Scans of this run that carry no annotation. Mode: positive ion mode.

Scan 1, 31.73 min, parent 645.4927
++++ (above 70% of base peak): 183.9778. ++ (10-30%): 627.5628	586.3657. + (below 10%): 628.5621	587.3929	585.2993.

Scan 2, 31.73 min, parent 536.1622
++++ (above 70% of base peak): 299.0597. +++ (30-70%): 415.0340	281.0493	149.0439. ++ (10-30%): 359.0260	344.9741	167.0543. + (below 10%): 341.0161	326.9626	239.0933	225.0412	223.0621	221.0826	184.0719	104.1066.

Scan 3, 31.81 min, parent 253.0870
++++ (above 70% of base peak): 235.1391	196.1041. +++ (30-70%): 236.2191	210.9691	138.0299. ++ (10-30%): 195.0763	193.0266	178.1393. + (below 10%): 221.2512	217.1902	207.2231	197.1643	194.1702	191.1373	181.1559	180.1638	168.9881	156.1114	155.1310	140.0494	139.0517	123.1285	121.1335	98.0797.

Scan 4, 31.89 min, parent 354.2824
++++ (above 70% of base peak): 103.0395. +++ (30-70%): 337.2088	175.0757. ++ (10-30%): 336.3531. + (below 10%): 294.1095	266.9111.

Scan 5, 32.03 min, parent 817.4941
++++ (above 70% of base peak): 799.5699. +++ (30-70%): 645.5731	632.6354	183.9775. ++ (10-30%): 800.6383	758.4623	757.5590	719.5172	676.6583	480.2394	478.2830	457.0697	361.2217	359.2537	335.2822	185.0545. + (below 10%): 808.4478	781.6395	774.5631	765.4131	759.4987	725.5355	663.4982	646.5863	631.6086	630.6896	481.1486	463.3443.

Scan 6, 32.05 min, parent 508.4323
++++ (above 70% of base peak): 490.4323. +++ (30-70%): 491.3797	463.4248	445.3025	297.2151. ++ (10-30%): 500.1335	449.2905	448.3033	429.4248	353.3928	347.2944	337.1720	325.2214	323.3038	307.2249	283.2160	269.2198	241.1083	184.0606	157.0481. + (below 10%): 478.4045	450.4044	259.2367	227.1793	195.0798	175.1968	165.1034	104.1302.

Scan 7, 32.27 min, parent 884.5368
++++ (above 70% of base peak): 866.5720	848.5570. +++ (30-70%): 797.4437	699.6715. ++ (10-30%): 867.8464	825.5166	824.4174	810.3409	798.4761	743.6901	726.8124	600.4427	551.9829	483.2545	478.7155	411.4325	184.0162. + (below 10%): 875.8149	869.8446	826.6525	799.4283	757.4232	685.8171	646.5253	628.2771	624.4733	539.2729	401.2408.

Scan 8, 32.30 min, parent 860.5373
++++ (above 70% of base peak): 842.6008	675.6586. +++ (30-70%): 801.4604	786.3840	773.4882. ++ (10-30%): 509.2914	485.0904	183.9890. + (below 10%): 845.0582	829.6489	824.5361	809.3607	802.5192	776.0448	771.9911	719.6863	718.0081	664.3442	660.4139	606.3158	524.3108	518.5742	503.1992	484.2301	483.2414	476.3343	459.1463	404.3951.

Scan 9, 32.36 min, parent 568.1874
++++ (above 70% of base peak): 519.0898. +++ (30-70%): 371.0026. ++ (10-30%): 550.4197	549.4771. + (below 10%): 551.3262	520.3481	184.0484.

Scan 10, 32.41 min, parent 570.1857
++++ (above 70% of base peak): 521.1144. +++ (30-70%): 373.1503. ++ (10-30%): 553.3546	552.4584	286.2672. + (below 10%): 560.7928	551.8373	539.6730	519.1234	514.1797	512.4628	510.3964	507.5022	505.1411	499.4395	489.1465	482.1959	469.4440	458.1308	436.0462	419.4622	379.1820	375.1346	372.1363	371.1846	222.1545	163.0688	133.1033.

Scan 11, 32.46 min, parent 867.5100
++++ (above 70% of base peak): 385.2132. +++ (30-70%): 849.5031. ++ (10-30%): 695.5479	682.4415. + (below 10%): 850.5287	831.4683	811.6727	809.5763	808.5640	807.6145	782.6106	775.4995	769.6249	713.6053	677.5367	621.4617	507.2903	506.3921	483.1758	482.4492	481.2643	479.3335	463.3840	403.1627	387.1480	385.8611	311.1597	293.2146.

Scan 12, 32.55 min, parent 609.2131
++++ (above 70% of base peak): 591.3992	590.5518	355.0481. +++ (30-70%): 549.3126. ++ (10-30%): 600.1732	592.2899	579.3035	574.3611	566.3513	565.2776	553.3384	552.4293	551.3195	533.5138	524.9974	480.3232	441.1371	417.0168	361.1764	267.2369	195.0671	184.1583. + (below 10%): 532.7039	435.4688	407.2794	393.2371	221.0073	185.0778.

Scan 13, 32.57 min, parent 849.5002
++++ (above 70% of base peak): 385.2120. +++ (30-70%): 831.4894. ++ (10-30%): 664.5920	465.2408	311.1585	293.2359. + (below 10%): 814.0426	793.4646	791.4717	775.5635	774.6320	757.3645	747.5676	695.5575	687.3744	673.2792	645.6890	621.5816	603.5541	576.4888	575.5174	550.4364	521.3942	499.3851	387.3000	386.0994	383.3169	183.9881.

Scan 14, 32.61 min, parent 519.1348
++++ (above 70% of base peak): 502.9962	280.9705. ++ (10-30%): 501.4831. + (below 10%): 503.7671	500.5474	483.4529	474.3501	458.3508	445.3247	415.0704	313.2110	311.3828	299.0530	297.2631	210.1947.

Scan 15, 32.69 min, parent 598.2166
++++ (above 70% of base peak): 521.0884. +++ (30-70%): 373.1193. ++ (10-30%): 372.0349	371.1587. + (below 10%): 581.2994	580.2744	540.3969	535.1005	522.0862	520.1738	519.2700	505.1439	418.3570	357.0157	355.0973	299.0981.

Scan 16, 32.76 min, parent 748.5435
++++ (above 70% of base peak): 184.0145. ++ (10-30%): 730.5143	364.2534. + (below 10%): 731.4354	607.6890	496.4931	385.2110.

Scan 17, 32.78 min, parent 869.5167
++++ (above 70% of base peak): 851.4974	684.5909	386.2469. +++ (30-70%): 697.5820	387.2584	385.1896. ++ (10-30%): 834.5612	810.5406	809.6183	782.5991	777.3737	771.7549	715.5586	696.7609	609.6005	505.3380. + (below 10%): 852.7444	838.1040	824.9783	819.7109	686.4985	605.4578	484.2166	447.1823	383.3365	311.3077	295.1525	277.1712.

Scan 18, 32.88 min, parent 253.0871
++++ (above 70% of base peak): 235.1336. +++ (30-70%): 236.1475	196.0909	138.1210. ++ (10-30%): 210.9824	195.0120	178.1444. + (below 10%): 221.1978	217.2185	210.1033	209.2555	197.0228	193.1982	180.1448	179.1927	169.0729	156.0895	154.1251	139.1213	123.1338.

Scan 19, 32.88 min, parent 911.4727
++++ (above 70% of base peak): 509.2003. +++ (30-70%): 911.4753	527.2107. ++ (10-30%): 198.9728	124.9368. + (below 10%): 837.4263	583.2366	425.2636	373.2088	176.9911	142.9472.

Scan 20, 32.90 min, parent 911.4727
++++ (above 70% of base peak): 911.4608	509.1802. ++ (10-30%): 837.4240	510.1669. + (below 10%): 893.4778	527.2349.

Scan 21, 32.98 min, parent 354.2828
++++ (above 70% of base peak): 103.0285. +++ (30-70%): 337.1718	175.0390. + (below 10%): 336.3462	266.9807.

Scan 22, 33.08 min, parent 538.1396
++++ (above 70% of base peak): 521.1631. +++ (30-70%): 520.5432	505.1726. ++ (10-30%): 281.0728. + (below 10%): 521.9863	519.5994	506.1274	493.4058	480.3744	478.3035	477.4304	299.1511	298.2194	297.1907	283.0547	282.1030	223.0743	184.1161.

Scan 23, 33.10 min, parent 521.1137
++++ (above 70% of base peak): 503.3458	502.4388. +++ (30-70%): 281.0737	223.0643. ++ (10-30%): 505.1990	504.3878	463.4540	461.3265	433.4082	367.3389	366.3549	299.0750	297.0647	186.8806	184.1264. + (below 10%): 512.9205	499.7892	485.5697	479.4648	476.2733	464.4548	445.3831	391.3537	381.2785	353.2817	283.0238	264.8329	183.1471.

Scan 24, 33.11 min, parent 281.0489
++++ (above 70% of base peak): 263.1253. +++ (30-70%): 221.1849. ++ (10-30%): 264.2398	246.2923	235.2362	224.1645. + (below 10%): 237.1436	223.2177	222.0891	220.1928	219.1263	211.1642	210.0713	209.1523	208.1912	207.1135	206.1118	189.1298	179.0899	165.1267	155.0437	143.1786	139.1005	133.0772	127.0126	125.1486	123.0839	121.0945.

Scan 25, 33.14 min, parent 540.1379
++++ (above 70% of base peak): 523.2922. +++ (30-70%): 522.4417. ++ (10-30%): 521.3926	507.1772	495.4695	479.3673. + (below 10%): 538.4055	497.5158	494.8182	492.1342	482.3789	480.1577	477.3695	466.2406	465.4405	459.3301	458.4218	437.3275	417.7010	407.3798	395.4209	340.2253	285.0662	283.1580	282.2106	215.0197	199.1163	123.0324.

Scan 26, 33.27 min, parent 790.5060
++++ (above 70% of base peak): 277.1779. +++ (30-70%): 617.4738	184.0721. ++ (10-30%): 649.4993	249.1833	137.0588. + (below 10%): 605.5462	351.2148	341.3031	320.2198	295.1880	231.1727	203.1778	185.0754.

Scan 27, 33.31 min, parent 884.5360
++++ (above 70% of base peak): 866.6628	797.6627. +++ (30-70%): 848.2223	824.4144	699.5892. ++ (10-30%): 867.5157	842.6133	841.4888	798.5321	723.3020	701.3927	572.2557	502.3962	483.1147	437.1797	385.3027	267.1760	185.0575	184.0053. + (below 10%): 876.0006	848.9862	730.4984	720.2772	710.3583	641.6170	501.1769	447.3570	386.2681.

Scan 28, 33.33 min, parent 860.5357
++++ (above 70% of base peak): 842.6982	675.7206. +++ (30-70%): 801.6149	773.5461. ++ (10-30%): 800.5939	786.3549	727.5095	184.1134. + (below 10%): 851.9142	843.5372	828.4906	824.6951	816.6448	778.7280	757.3951	721.3993	719.6306	718.4067	715.0701	704.4907	694.0483	677.6190	661.6309	576.6006	518.6051	510.3578	509.2728	208.0489.

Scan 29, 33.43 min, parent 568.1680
++++ (above 70% of base peak): 550.3845	549.4944. +++ (30-70%): 551.4470	523.2244	519.1878. ++ (10-30%): 510.4423	371.0691	184.0391. + (below 10%): 538.3027	533.4744	525.8810	524.3599	522.1797	508.2768	507.3776	505.3338	495.0782	483.3611	430.4286	409.2648	355.2444	326.0461	289.2661	283.2358	277.1932	250.1421	223.1155	185.0642.

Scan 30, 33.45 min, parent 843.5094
++++ (above 70% of base peak): 825.6752. +++ (30-70%): 671.5249	658.5593	385.2899	361.2350. ++ (10-30%): 784.5966	783.6115	758.5017	751.5187	745.7184	575.9957	501.2530	483.2577	183.9774. + (below 10%): 807.5702	769.3521	689.5702	657.5424	656.5668	643.3152	597.5735	481.3652	480.1679	367.3196	363.3310	311.2288	293.1977	269.2768.

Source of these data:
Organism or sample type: Mus musculus
Material: lung
Method: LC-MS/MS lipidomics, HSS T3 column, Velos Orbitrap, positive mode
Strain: C57BL/6J
Study: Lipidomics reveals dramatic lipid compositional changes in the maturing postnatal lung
